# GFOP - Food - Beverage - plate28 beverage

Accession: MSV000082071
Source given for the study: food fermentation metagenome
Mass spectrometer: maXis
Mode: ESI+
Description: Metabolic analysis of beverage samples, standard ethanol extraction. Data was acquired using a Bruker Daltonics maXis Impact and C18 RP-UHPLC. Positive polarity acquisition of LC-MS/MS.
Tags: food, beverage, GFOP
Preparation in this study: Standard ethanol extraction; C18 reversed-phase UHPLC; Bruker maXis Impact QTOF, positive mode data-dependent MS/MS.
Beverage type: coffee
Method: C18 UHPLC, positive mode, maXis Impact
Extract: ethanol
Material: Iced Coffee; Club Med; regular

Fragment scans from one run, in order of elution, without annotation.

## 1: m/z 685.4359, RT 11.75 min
685.4362:100

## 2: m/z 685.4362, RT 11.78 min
685.4358:100

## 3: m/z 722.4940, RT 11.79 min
495.2656:8 496.2699:2 551.3297:10 552.3343:5 607.3920:10 608.3964:4 663.4545:7 664.4603:4 685.4353:100 686.4393:26

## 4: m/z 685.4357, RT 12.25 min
685.4332:100 685.5925:3

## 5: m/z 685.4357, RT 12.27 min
685.4364:100

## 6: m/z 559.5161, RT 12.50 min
557.4996:4 559.5171:100

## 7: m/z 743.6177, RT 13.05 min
439.3849:5 459.3475:8 605.5527:5 627.5276:5 743.6171:100
